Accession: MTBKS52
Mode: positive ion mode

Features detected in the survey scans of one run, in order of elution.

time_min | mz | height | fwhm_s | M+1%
16.73 | 618.606 | 4.6e1 | 5 | -
16.73 | 595.602 | 3.9e1 | 8 | -
16.73 | 560.521 | 3.3e1 | 10 | -
16.73 | 273.171 | 3.0e1 | 5 | -
16.73 | 539.546 | 2.6e1 | 6 | -
16.73 | 603.555 | 2.5e1 | 5 | -
16.73 | 136.023 | 2.4e1 | 10 | -
16.73 | 170.099 | 2.3e1 | 9 | -
16.73 | 359.236 | 1.1e1 | 5 | -
16.73 | 604.583 | 5.0e1 | 12 | -
16.73 | 576.557 | 4.4e1 | 7 | -
16.73 | 523.500 | 2.4e1 | 4 | -
16.73 | 525.517 | 2.2e1 | 4 | -
16.73 | 147.936 | 1.2e1 | 9 | -
16.73 | 927.230 | 9.1e0 | 5 | -
16.74 | 511.500 | 2.5e1 | 5 | -
16.74 | 663.656 | 2.5e1 | 9 | -
16.74 | 102.071 | 1.1e1 | 3 | -
16.75 | 674.644 | 3.6e1 | 9 | -
16.75 | 182.195 | 3.0e1 | 4 | -
16.75 | 520.484 | 1.9e1 | 6 | -
16.75 | 112.089 | 1.9e1 | 6 | -
16.75 | 505.442 | 1.5e1 | 5 | -
16.75 | 773.738 | 1.2e1 | 3 | -
16.76 | 678.696 | 2.7e1 | 5 | -
16.76 | 572.524 | 2.6e1 | 4 | -
16.76 | 482.451 | 1.8e1 | 4 | -
16.76 | 507.482 | 1.4e1 | 5 | -
16.77 | 581.586 | 3.9e1 | 10 | -
16.77 | 635.628 | 3.8e1 | 9 | -
16.77 | 638.653 | 3.7e1 | 4 | -
16.77 | 338.348 | 3.2e1 | 5 | -
16.77 | 136.026 | 2.6e1 | 6 | -
16.77 | 656.616 | 2.2e1 | 3 | -
16.77 | 228.201 | 1.2e1 | 5 | -
16.77 | 339.345 | 1.1e1 | 8 | -
16.77 | 449.381 | 1.0e1 | 6 | -
16.77 | 326.880 | 8.1e0 | 5 | -
16.78 | 536.521 | 4.0e1 | 11 | 56
16.78 | 551.528 | 3.1e1 | 16 | -
16.79 | 603.564 | 2.8e1 | 4 | -
16.79 | 102.092 | 1.9e1 | 8 | -
16.79 | 265.975 | 1.4e1 | 6 | -
16.79 | 562.534 | 4.6e1 | 9 | -
16.79 | 682.625 | 2.0e1 | 2 | -
16.79 | 675.677 | 1.6e1 | 4 | -
16.79 | 105.958 | 1.3e1 | 4 | -
16.80 | 591.569 | 3.5e1 | 8 | -
16.80 | 538.532 | 3.5e1 | 4 | -
16.80 | 666.700 | 2.4e1 | 7 | -
16.80 | 685.639 | 1.4e1 | 5 | -
16.81 | 577.548 | 3.8e1 | 9 | -
16.81 | 613.556 | 2.7e1 | 6 | -
16.81 | 728.689 | 1.9e1 | 3 | -
16.81 | 685.615 | 1.8e1 | 5 | -
16.81 | 171.150 | 1.1e1 | 7 | -
16.81 | 468.462 | 9.9e0 | 4 | -
16.82 | 525.524 | 2.6e1 | 4 | -
16.82 | 480.450 | 1.4e1 | 2 | -
16.83 | 636.632 | 4.8e1 | 4 | -
16.83 | 548.510 | 4.1e1 | 16 | -
16.83 | 549.521 | 2.9e1 | 12 | -
16.83 | 661.632 | 2.7e1 | 5 | -
16.83 | 560.513 | 2.7e1 | 7 | -
16.83 | 265.962 | 1.5e1 | 4 | -
16.83 | 597.506 | 1.5e1 | 3 | -
16.83 | 157.090 | 1.3e1 | 7 | -
16.83 | 733.739 | 1.1e1 | 4 | -
16.83 | 693.606 | 9.3e0 | 4 | -
16.84 | 579.571 | 3.6e1 | 3 | -
16.84 | 638.666 | 3.4e1 | 8 | -
16.84 | 510.499 | 3.1e1 | 6 | -
16.84 | 584.614 | 2.1e1 | 3 | -
16.84 | 698.661 | 1.8e1 | 10 | -
16.84 | 111.018 | 1.7e1 | 5 | -
16.84 | 564.556 | 4.7e1 | 5 | -
16.84 | 576.548 | 4.1e1 | 6 | -
16.84 | 554.560 | 3.9e1 | 8 | -
16.84 | 561.505 | 3.1e1 | 5 | -
16.84 | 694.688 | 2.6e1 | 3 | -
16.84 | 503.444 | 1.4e1 | 11 | -
16.84 | 746.744 | 1.2e1 | 6 | -
16.85 | 617.578 | 3.9e1 | 9 | -
16.85 | 533.481 | 2.8e1 | 8 | -
16.85 | 521.474 | 2.3e1 | 4 | -
16.85 | 599.541 | 2.1e1 | 3 | -
16.85 | 508.497 | 2.0e1 | 6 | -
16.86 | 624.642 | 4.5e1 | 14 | -
16.86 | 568.586 | 3.8e1 | 4 | 49
16.86 | 102.093 | 1.7e1 | 3 | -
16.86 | 693.712 | 1.5e1 | 4 | -
16.86 | 112.110 | 1.5e1 | 5 | -
16.86 | 726.706 | 1.3e1 | 3 | -
16.86 | 715.703 | 1.2e1 | 4 | -
16.87 | 102.131 | 4.0e1 | 6 | -
16.87 | 674.664 | 3.6e1 | 8 | -
16.87 | 414.284 | 3.3e1 | 4 | -
16.87 | 628.578 | 3.1e1 | 5 | -
16.87 | 393.304 | 2.9e1 | 7 | -
16.87 | 553.542 | 2.6e1 | 5 | -
16.88 | 662.653 | 4.2e1 | 6 | -
16.88 | 536.516 | 4.0e1 | 3 | -
16.88 | 630.598 | 3.6e1 | 8 | -
16.88 | 565.556 | 3.5e1 | 11 | -
16.88 | 588.550 | 3.4e1 | 5 | -
16.88 | 545.473 | 2.6e1 | 8 | -
16.88 | 593.462 | 2.2e1 | 5 | -
16.88 | 525.510 | 2.1e1 | 5 | -
16.88 | 504.456 | 1.8e1 | 6 | -
16.88 | 493.456 | 1.8e1 | 6 | -
16.88 | 584.502 | 1.7e1 | 3 | -
16.88 | 399.320 | 1.1e1 | 8 | -
16.89 | 676.658 | 4.0e1 | 5 | -
16.89 | 567.556 | 3.3e1 | 7 | -
16.89 | 526.538 | 2.9e1 | 3 | -
16.89 | 572.508 | 2.4e1 | 5 | -
16.89 | 492.437 | 1.1e1 | 8 | -
16.90 | 631.596 | 3.0e1 | 3 | -
16.90 | 718.713 | 2.3e1 | 4 | -
16.90 | 509.490 | 1.8e1 | 4 | -
16.90 | 543.455 | 1.3e1 | 4 | -
16.90 | 695.734 | 1.1e1 | 4 | -
16.90 | 658.622 | 3.8e1 | 11 | -
16.90 | 547.494 | 2.4e1 | 5 | -
16.90 | 129.987 | 1.4e1 | 6 | -
16.90 | 215.122 | 1.2e1 | 3 | -
16.91 | 666.669 | 3.0e1 | 5 | -
16.91 | 571.483 | 2.2e1 | 4 | -
16.91 | 587.530 | 2.1e1 | 4 | -
16.91 | 279.159 | 8.1e0 | 5 | -
16.92 | 564.545 | 4.9e1 | 6 | -
16.92 | 650.663 | 4.2e1 | 3 | -
16.92 | 674.650 | 3.7e1 | 6 | -
16.92 | 656.606 | 3.0e1 | 12 | -
16.92 | 645.608 | 2.9e1 | 11 | -
16.92 | 530.456 | 1.6e1 | 6 | -
16.93 | 633.610 | 3.4e1 | 4 | -
16.93 | 716.688 | 2.9e1 | 4 | -
16.93 | 111.019 | 1.7e1 | 4 | -
16.93 | 265.976 | 1.5e1 | 6 | -
16.93 | 464.402 | 1.3e1 | 4 | -
16.94 | 593.572 | 4.2e1 | 3 | -
16.94 | 626.571 | 2.5e1 | 5 | -
16.94 | 555.561 | 2.1e1 | 3 | -
16.94 | 498.500 | 1.9e1 | 6 | -
16.94 | 738.702 | 9.1e0 | 4 | -
16.95 | 391.292 | 4.9e1 | 7 | -
16.95 | 619.594 | 4.1e1 | 5 | -
16.95 | 217.105 | 3.0e1 | 13 | -
16.95 | 510.501 | 2.9e1 | 4 | -
16.95 | 511.500 | 2.0e1 | 7 | -
16.95 | 359.246 | 1.5e1 | 4 | -
16.95 | 226.959 | 1.3e1 | 7 | -
16.95 | 693.732 | 8.9e0 | 3 | -
16.95 | 581.579 | 3.9e1 | 8 | -
16.95 | 591.556 | 3.7e1 | 10 | -
16.95 | 603.544 | 3.6e1 | 8 | -
16.95 | 644.610 | 3.5e1 | 3 | -
16.95 | 507.467 | 1.7e1 | 4 | -
16.95 | 497.477 | 1.6e1 | 5 | -
16.95 | 478.441 | 1.0e1 | 4 | -
16.96 | 672.645 | 3.2e1 | 6 | -
16.96 | 522.510 | 3.0e1 | 7 | -
16.96 | 560.523 | 2.4e1 | 6 | -
16.97 | 568.572 | 4.1e1 | 5 | -
16.98 | 522.504 | 2.8e1 | 10 | -
16.98 | 147.932 | 8.1e0 | 3 | -
16.99 | 407.332 | 2.6e1 | 5 | -
16.99 | 720.707 | 2.5e1 | 4 | -
16.99 | 267.184 | 2.3e1 | 4 | -
16.99 | 374.317 | 2.2e1 | 5 | -
16.99 | 376.325 | 2.1e1 | 4 | -
16.99 | 587.539 | 2.1e1 | 3 | -
17.00 | 193.163 | 3.7e1 | 3 | -
17.00 | 303.313 | 2.4e1 | 3 | -
17.00 | 285.186 | 1.2e1 | 3 | -
17.01 | 636.649 | 4.8e1 | 4 | -
17.01 | 543.453 | 1.1e1 | 3 | -
17.01 | 600.550 | 2.5e1 | 7 | -
17.01 | 494.470 | 1.9e1 | 4 | -
17.01 | 173.143 | 1.1e1 | 4 | -
17.02 | 136.023 | 2.2e1 | 5 | -
17.03 | 554.571 | 4.9e1 | 5 | -
17.03 | 728.699 | 2.1e1 | 6 | -
17.03 | 671.650 | 2.0e1 | 5 | -
17.03 | 441.306 | 1.2e1 | 5 | -
17.03 | 315.189 | 8.1e0 | 3 | -
17.04 | 601.544 | 3.9e1 | 20 | -
17.04 | 565.547 | 3.7e1 | 9 | -
17.04 | 495.463 | 2.4e1 | 4 | -
17.04 | 509.480 | 2.2e1 | 8 | -
17.04 | 493.451 | 2.1e1 | 6 | -
17.04 | 542.575 | 2.1e1 | 5 | -
17.04 | 492.457 | 1.8e1 | 6 | -
17.04 | 466.427 | 1.7e1 | 4 | -
17.04 | 598.505 | 1.4e1 | 4 | -
17.05 | 549.521 | 4.5e1 | 15 | -
17.05 | 577.549 | 3.9e1 | 6 | -
17.05 | 637.641 | 3.7e1 | 6 | -
17.05 | 628.586 | 3.2e1 | 7 | -
